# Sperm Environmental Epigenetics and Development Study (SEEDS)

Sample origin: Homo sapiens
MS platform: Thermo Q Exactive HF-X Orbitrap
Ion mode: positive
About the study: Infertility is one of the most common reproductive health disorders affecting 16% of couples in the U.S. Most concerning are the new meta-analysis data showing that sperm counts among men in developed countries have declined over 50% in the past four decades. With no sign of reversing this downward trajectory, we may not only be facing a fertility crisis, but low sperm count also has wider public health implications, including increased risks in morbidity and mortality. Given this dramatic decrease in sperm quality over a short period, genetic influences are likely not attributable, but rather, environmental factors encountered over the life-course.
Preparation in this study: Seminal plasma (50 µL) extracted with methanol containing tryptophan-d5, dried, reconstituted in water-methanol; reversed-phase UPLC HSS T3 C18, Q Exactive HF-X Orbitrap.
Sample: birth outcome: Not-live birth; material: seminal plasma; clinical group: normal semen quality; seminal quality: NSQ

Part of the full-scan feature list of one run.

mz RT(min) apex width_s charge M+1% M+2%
152.9693 2.78 1.6e6 82 - - -
200.1282 2.78 8.8e5 5 - - -
359.9181 2.80 8.0e6 5 2 34 -
479.5556 2.80 7.0e6 5 3 74 -
360.1689 2.80 5.9e6 8 - - -
115.0391 2.80 1.4e6 11 - - -
407.2099 2.82 2.5e7 4 - - -
542.2771 2.82 8.9e6 4 - - -
147.0766 2.82 1.3e6 6 - - -
238.1474 2.84 2.6e7 4 - - -
304.1502 2.84 1.9e7 4 - - -
102.9703 2.84 1.2e7 38 - - -
310.1397 2.84 1.2e7 6 - - -
381.6761 2.84 3.5e6 8 - - -
163.9767 2.87 1.8e7 13 - - -
144.0657 2.87 8.4e6 6 - - -
260.1492 2.87 4.4e6 4 - - -
546.5893 2.87 2.8e6 6 - - -
410.6948 2.87 2.8e6 6 - - -
166.0476 2.87 1.7e6 4 - - -
191.9721 2.87 1.5e6 82 - - -
139.0183 2.87 7.9e5 80 - - -
295.7801 2.89 1.7e7 6 3 35 -
223.0636 2.89 1.6e7 115 - - -
435.1842 2.89 1.4e7 6 2 38 -
443.1666 2.89 9.1e6 8 - - -
413.9415 2.89 6.7e6 7 - - -
301.1042 2.89 6.1e6 10 - - -
661.3159 2.89 2.2e6 8 - - -
102.1278 2.89 1.1e6 48 - - -
119.0191 2.89 9.8e5 62 - - -
139.0370 2.89 8.3e5 4 - - -
106.0500 2.92 2.5e6 27 - - -
128.0451 2.92 1.1e6 8 - - -
153.9924 2.92 7.8e5 61 - - -
132.9583 2.94 1.6e7 35 1 2 -
164.9846 2.94 1.5e7 32 - - -
134.9966 2.94 1.0e7 35 - - -
254.1215 2.96 2.6e7 4 - - -
116.9860 2.96 1.5e7 10 - - -
212.0740 2.96 2.4e6 4 - - -
91.0543 2.96 1.4e6 10 - - -
95.0492 2.96 1.4e6 5 - - -
295.7802 2.99 1.7e7 4 - - -
435.1844 2.99 1.4e7 4 - - -
378.1751 2.99 1.3e7 5 2 34 -
847.3805 2.99 1.3e7 5 1 39 -
443.1668 2.99 8.2e6 4 2 44 -
412.7033 2.99 5.5e6 4 - - -
451.1526 2.99 5.3e6 8 - - -
450.6490 2.99 4.2e6 8 - - -
300.7683 2.99 4.0e6 10 - - -
279.0951 2.99 3.9e6 7 - - -
301.4388 2.99 2.7e6 8 - - -
415.1880 2.99 2.1e6 8 - - -
549.6019 2.99 2.0e6 7 - - -
163.9767 3.03 2.0e7 7 - - -
311.1237 3.03 1.0e7 4 - - -
161.9814 3.03 1.3e6 61 - - -
171.1493 3.03 1.0e6 92 - - -
433.2041 3.06 2.4e7 4 - - -
335.1441 3.06 2.0e7 4 - - -
187.1078 3.06 1.9e7 4 - - -
343.1267 3.06 1.6e7 4 - - -
350.6089 3.06 9.7e6 4 - - -
351.1128 3.06 7.0e6 4 - - -
309.0976 3.06 3.1e6 6 - - -
142.0864 3.06 2.9e6 4 - - -
371.2055 3.06 1.7e6 6 - - -
321.1538 3.06 1.2e6 4 - - -
148.0605 3.06 9.3e5 7 - - -
101.0598 3.06 9.1e5 10 - - -
181.0731 3.08 2.5e6 6 - - -
308.1340 3.08 1.4e6 13 - - -
328.1385 3.08 9.0e5 6 - - -
133.0347 3.08 9.0e5 29 - - -
276.1440 3.10 5.0e6 6 - - -
161.0185 3.10 1.8e6 6 - - -
472.4833 3.13 3.6e6 11 2 56 -
472.7331 3.13 2.8e6 11 2 38 -
378.3885 3.13 2.6e6 9 - - -
378.1877 3.13 2.5e6 9 - - -
122.9740 3.13 1.9e6 80 - - -
83.0216 3.15 1.5e6 36 - - -
163.9766 3.18 1.8e7 7 - - -
173.0785 3.18 6.8e6 5 - - -
129.0547 3.18 2.7e6 6 - - -
149.0266 3.18 9.9e5 5 - - -
116.9860 3.20 1.9e7 14 - - -
174.1490 3.20 1.4e6 6 - - -
205.9877 3.20 1.1e6 56 - - -
134.9965 3.23 1.1e7 16 1 2 -
217.0503 3.23 8.8e6 6 - - -
181.9873 3.23 3.8e6 150 - - -
177.0578 3.23 2.0e6 6 - - -
211.1441 3.23 1.7e6 6 - - -
159.0473 3.23 1.1e6 4 - - -
437.9651 3.25 2.7e7 4 - - -
583.2838 3.25 7.8e6 4 3 92 -
511.9067 3.25 4.6e6 4 - - -
140.0683 3.25 4.5e6 15 - - -
438.4665 3.25 4.4e6 6 - - -
125.0391 3.25 2.8e6 38 - - -
163.9766 3.27 2.0e7 7 1 3 2
116.9859 3.27 2.0e7 6 1 2 -
164.9845 3.27 2.0e7 19 1 2 -
84.9597 3.27 9.0e6 12 - - -
149.0123 3.27 8.0e6 31 1 3 -
161.0122 3.27 2.0e6 40 - - -
310.1759 3.27 1.7e6 16 - - -
139.0731 3.27 1.7e6 22 - - -
162.9893 3.27 1.2e6 37 - - -
175.9885 3.27 1.1e6 54 - - -
155.0296 3.27 8.8e5 54 - - -
168.0080 3.27 8.8e5 38 - - -
90.9767 3.27 8.6e5 54 - - -
88.0394 3.27 8.0e5 16 - - -
172.0326 3.27 7.9e5 41 - - -
498.2421 3.30 5.2e6 10 - - -
497.9914 3.30 4.6e6 12 2 62 -
469.2226 3.30 1.7e6 7 - - -
122.0965 3.30 9.4e5 61 - - -
103.0539 3.32 1.8e7 7 - - -
262.1646 3.32 8.9e6 5 - - -
95.0489 3.32 2.3e6 5 - - -
136.0757 3.35 2.7e6 6 - - -
331.1648 3.36 2.2e7 4 - - -
109.0648 3.36 1.7e7 4 1 6 -
93.0699 3.36 1.7e7 6 - - -
121.0648 3.36 1.6e7 3 - - -
79.0542 3.36 1.4e7 4 - - -
94.0413 3.36 1.3e7 6 - - -
132.0525 3.36 1.2e7 4 - - -
119.0730 3.36 1.2e7 6 - - -
135.0804 3.36 1.2e7 6 - - -
102.0464 3.36 1.1e7 4 - - -
105.0699 3.36 9.5e6 4 - - -
118.0651 3.36 8.2e6 6 - - -
104.0621 3.36 5.1e6 3 - - -
169.0936 3.36 4.9e6 3 - - -
96.0525 3.36 2.1e6 4 - - -
117.0560 3.36 2.0e6 6 - - -
204.0420 3.36 1.7e6 4 - - -
80.0495 3.36 1.2e6 9 - - -
238.4623 3.36 1.2e6 6 - - -
138.0546 3.36 8.2e5 9 - - -
141.0140 3.36 8.1e5 120 - - -
154.1308 3.36 7.7e5 10 - - -
210.0500 3.38 1.6e7 4 1 9 -
189.0714 3.38 1.4e7 6 - - -
166.2198 3.38 9.7e6 4 - - -
250.0384 3.38 3.6e6 4 - - -
266.0108 3.38 2.1e6 4 - - -
81.0335 3.38 1.0e6 6 - - -
346.1969 3.40 1.2e7 4 - - -
527.2391 3.40 4.9e6 6 - - -
149.0027 3.42 1.6e6 206 - - -
204.0867 3.42 9.6e5 63 - - -
167.9716 3.42 8.1e5 50 - - -
150.9689 3.44 1.2e7 60 - - -
102.9703 3.44 8.8e6 15 - - -
136.9532 3.44 1.5e6 20 - - -
187.0081 3.44 1.4e6 108 - - -
130.9653 3.44 1.1e6 65 - - -
115.0390 3.44 1.1e6 31 - - -
99.0441 3.44 1.0e6 89 - - -
90.9477 3.44 1.0e6 30 - - -
173.0785 3.44 7.9e5 68 - - -
204.1231 3.44 7.7e5 7 - - -
246.1448 3.47 2.7e7 6 - - -
113.1074 3.47 9.6e5 6 - - -
187.1077 3.47 8.6e5 5 - - -
408.6902 3.50 8.9e6 5 - - -
466.9707 3.50 8.8e6 4 2 61 -
467.2215 3.50 8.4e6 4 - - -
100.0757 3.50 5.1e6 5 - - -
125.0234 3.50 1.4e6 6 - - -
129.0546 3.50 9.5e5 6 - - -
161.0121 3.52 1.8e6 15 - - -
178.9638 3.52 1.1e6 71 - - -
113.0346 3.54 9.1e6 6 - - -
282.8152 3.54 1.6e6 9 - - -
118.9427 3.54 1.1e6 40 - - -
102.1278 3.54 8.2e5 20 - - -
423.9353 3.57 4.3e6 4 - - -
187.1441 3.59 1.1e7 4 - - -
441.4560 3.59 7.4e6 6 2 59 -
582.9511 3.59 7.3e6 4 3 88 -
445.4488 3.59 6.7e6 4 2 46 -
441.7069 3.59 5.5e6 6 - - -
445.6996 3.59 5.0e6 4 - - -
445.1972 3.59 3.8e6 4 - - -
588.2726 3.59 3.6e6 4 - - -
107.9904 3.59 2.8e6 4 - - -
328.1388 3.59 2.6e6 18 - - -
472.4826 3.59 2.0e6 4 - - -
593.2609 3.59 1.6e6 6 3 152 -
215.1390 3.59 1.4e6 9 - - -
443.1988 3.59 8.8e5 6 - - -
483.2191 3.62 9.8e6 6 - - -
502.5709 3.62 6.4e6 6 3 69 -
377.4305 3.62 5.3e6 6 - - -
351.6980 3.62 4.8e6 6 - - -
643.6230 3.62 3.0e6 6 3 110 -
386.6770 3.62 2.8e6 10 - - -
122.0965 3.62 1.3e6 39 - - -
254.1361 3.64 8.6e6 4 - - -
377.1796 3.64 6.1e6 6 2 31 -
144.1020 3.64 2.9e6 6 - - -
98.9842 3.66 2.0e6 40 - - -
122.9739 3.66 1.5e6 40 - - -
446.2022 3.66 1.4e6 7 - - -
215.0162 3.66 1.3e6 57 - - -
122.0577 3.69 2.6e7 4 - - -
134.9965 3.69 1.3e7 37 - - -
569.5839 3.69 1.0e7 4 - - -
159.0132 3.69 4.8e6 61 - - -
427.6900 3.69 4.6e6 9 - - -
139.0730 3.69 3.2e6 7 - - -
427.9409 3.69 2.3e6 4 - - -
124.0394 3.69 1.5e6 20 - - -
191.9720 3.69 1.3e6 165 - - -
176.9845 3.69 1.3e6 42 - - -
119.0190 3.69 7.9e5 83 - - -
90.9767 3.69 7.8e5 19 - - -
155.0315 3.71 4.6e6 6 - - -
127.0503 3.71 3.9e6 7 - - -
422.1973 3.71 1.9e6 7 - - -
482.9675 3.74 2.5e7 6 2 51 -
483.2182 3.74 2.4e7 4 - - -
643.6212 3.74 7.4e6 4 3 110 -
231.9324 3.74 5.7e6 8 - - -
483.7194 3.74 5.2e6 6 - - -
169.0971 3.74 4.1e6 4 - - -
232.3747 3.74 3.4e6 8 - - -
199.1076 3.74 2.7e6 6 - - -
432.4657 3.74 2.2e6 6 - - -
133.0496 3.74 1.2e6 8 - - -
115.0390 3.74 1.1e6 17 - - -
129.0547 3.74 1.0e6 25 - - -
173.0808 3.76 2.7e7 4 1 8 -
393.9872 3.76 2.6e7 4 - - -
394.1878 3.76 2.1e7 4 - - -
461.2281 3.76 2.0e7 6 3 57 -
394.3883 3.76 1.4e7 4 - - -
584.5973 3.76 1.2e7 4 - - -
233.1519 3.76 1.2e7 7 - - -
254.1361 3.76 9.0e6 4 - - -
585.2658 3.76 6.3e6 4 - - -
394.5888 3.76 6.1e6 4 - - -
438.6995 3.76 4.0e6 4 - - -
187.1441 3.76 3.8e6 7 - - -
505.7117 3.76 2.8e6 4 - - -
505.9627 3.76 2.7e6 4 - - -
505.4602 3.76 2.6e6 4 - - -
501.7191 3.76 2.6e6 4 - - -
501.9698 3.76 2.5e6 4 - - -
100.1121 3.76 1.6e6 17 - - -
195.0628 3.76 1.2e6 6 - - -
224.0669 3.76 1.1e6 33 - - -
123.0558 3.76 9.6e5 8 - - -
316.8322 3.76 8.2e5 11 - - -
136.0758 3.78 1.2e7 5 - - -
182.0812 3.78 1.1e7 5 - - -
123.0441 3.78 7.5e6 5 - - -
165.0546 3.78 6.0e6 7 - - -
333.1055 3.78 4.4e6 7 - - -
91.0542 3.78 3.1e6 5 - - -
95.0492 3.78 2.3e6 7 - - -
137.0598 3.78 8.3e5 15 - - -
205.0890 3.80 8.7e6 6 - - -
111.0109 3.80 2.9e6 6 - - -
125.0266 3.80 1.9e6 6 - - -
133.0316 3.80 1.8e6 6 - - -
163.0421 3.80 1.4e6 6 - - -
280.0058 3.80 1.3e6 4 - - -
113.0597 3.80 8.1e5 14 - - -
648.2931 3.83 1.3e7 7 3 103 -
154.0499 3.83 5.2e6 6 - - -
250.0760 3.83 4.7e6 6 - - -
263.0920 3.83 2.9e6 7 - - -
159.0473 3.83 2.7e6 6 - - -
149.0265 3.83 2.5e6 6 - - -
281.0136 3.83 2.4e6 6 - - -
192.0730 3.83 1.5e6 6 - - -
318.1909 3.83 1.3e6 11 - - -
474.2448 3.83 8.4e5 12 - - -
470.7252 3.85 1.9e7 6 - - -
470.4745 3.85 1.8e7 6 - - -
555.5865 3.85 2.1e6 4 3 87 -
471.5663 3.85 2.0e6 6 - - -
426.4555 3.90 3.3e6 7 - - -
125.0711 3.90 9.1e5 26 - - -
400.1965 3.92 2.5e7 4 3 54 -
314.1821 3.92 1.2e7 7 2 25 -
300.3992 3.92 1.1e7 4 - - -
298.1285 3.92 4.2e6 7 - - -
280.1179 3.92 2.2e6 6 - - -
129.1023 3.92 2.1e6 7 - - -
798.8853 3.92 2.0e6 4 - - -
141.0523 3.92 1.4e6 4 - - -
88.0393 3.92 1.2e6 80 - - -
156.1021 3.92 7.8e5 7 - - -
358.1649 3.94 1.5e7 7 - - -
132.1020 3.94 1.4e7 59 - - -
132.9583 3.94 1.4e7 7 - - -
201.1234 3.94 8.7e6 4 - - -
532.9257 3.94 8.4e6 5 3 92 -
269.1107 3.94 4.3e6 4 - - -
113.1074 3.94 1.5e6 7 - - -
194.1177 3.94 9.7e5 4 - - -
326.6736 3.94 9.4e5 6 - - -
83.0216 3.97 1.7e6 14 - - -
249.0842 3.97 1.0e6 10 - - -
268.1179 3.97 7.7e5 6 - - -
355.5157 3.99 1.1e7 6 - - -
120.9809 3.99 4.0e6 36 - - -
124.0371 3.99 1.0e6 23 - - -
104.1070 4.01 2.4e7 7 - - -
163.9767 4.01 2.2e7 103 - - -
132.9583 4.01 1.5e7 69 1 2 -
102.9703 4.01 6.9e6 16 - - -
154.0839 4.01 9.1e5 27 - - -
90.9767 4.01 8.7e5 33 - - -
320.2066 4.04 6.8e6 9 - - -
318.1909 4.04 6.8e6 8 - - -
115.0390 4.04 9.0e5 12 - - -
577.2852 4.09 7.7e6 8 - - -
439.2371 4.09 7.7e6 5 - - -
452.2066 4.09 7.2e6 9 - - -
438.9863 4.09 6.9e6 6 2 46 -
741.8632 4.09 5.8e6 5 2 84 -
452.4575 4.09 4.8e6 10 - - -
213.0982 4.09 4.0e6 13 - - -
185.1033 4.09 7.7e5 16 - - -
268.2144 4.11 4.5e6 6 - - -
602.6069 4.11 4.4e6 10 - - -
634.7971 4.11 2.0e6 6 - - -
535.4222 4.11 1.1e6 6 - - -
235.0801 4.14 7.3e6 16 1 8 -
166.0863 4.14 6.9e6 32 1 9 -
140.0683 4.14 4.3e6 12 - - -
139.0730 4.14 4.1e6 33 - - -
332.4137 4.14 2.2e6 9 2 27 -
133.0346 4.14 1.8e6 53 - - -
442.8828 4.14 1.6e6 9 3 79 -
332.6644 4.14 1.4e6 7 - - -
164.9845 4.16 2.7e7 53 - - -
104.1070 4.16 2.4e7 17 - - -
134.9965 4.16 1.4e7 34 - - -
136.0758 4.16 1.2e7 7 1 8 -
116.0707 4.16 6.6e6 7 - - -
431.4837 4.16 5.1e6 6 - - -
431.7345 4.16 4.4e6 4 - - -
162.9914 4.16 2.6e6 140 - - -
91.0543 4.16 2.5e6 7 - - -
152.9693 4.16 1.4e6 59 - - -
153.0523 4.16 8.3e5 16 - - -
447.2285 4.19 1.1e7 9 - - -
301.1157 4.19 9.0e6 6 - - -
387.7087 4.19 5.8e6 7 - - -
559.7872 4.19 3.7e6 9 - - -
274.1647 4.19 1.9e6 7 - - -
241.9538 4.19 8.3e5 126 - - -
119.0492 4.19 8.1e5 6 - - -
543.9405 4.21 2.1e7 4 - - -
378.7035 4.21 1.5e7 9 2 35 -
252.8047 4.21 8.0e6 7 3 28 -
627.3162 4.21 7.7e6 6 - - -
627.5168 4.21 6.9e6 6 - - -
627.1158 4.21 5.2e6 6 - - -
522.9315 4.21 4.3e6 6 - - -
627.7173 4.21 4.2e6 6 - - -
621.9142 4.21 4.1e6 4 - - -
249.0764 4.21 3.7e6 7 - - -
622.1146 4.21 2.9e6 4 - - -
522.7642 4.21 2.6e6 6 3 132 -
621.7137 4.21 2.2e6 6 - - -
276.1752 4.21 1.9e6 6 - - -
518.5969 4.21 1.4e6 4 - - -
246.8013 4.21 9.4e5 9 - - -
116.9859 4.23 2.7e7 59 - - -
149.0122 4.23 1.9e7 43 - - -
269.2222 4.23 1.2e7 6 2 31 -
141.0522 4.23 4.5e6 10 - - -
175.9885 4.23 1.1e6 112 - - -
517.2439 4.26 1.7e7 3 2 49 -
157.0837 4.26 4.1e6 4 - - -
227.1264 4.26 8.0e5 6 - - -
399.2205 4.28 2.1e7 6 - - -
531.2903 4.28 1.7e7 7 - - -
413.2231 4.28 4.1e6 4 - - -
413.4739 4.28 4.0e6 4 - - -
467.8610 4.28 3.9e6 4 - - -
357.6929 4.28 2.8e6 4 - - -
694.3223 4.31 1.2e7 4 - - -
521.2469 4.31 6.9e6 11 - - -
203.0539 4.31 2.7e6 4 - - -
111.0442 4.31 9.0e5 11 - - -
115.0390 4.31 7.9e5 25 - - -
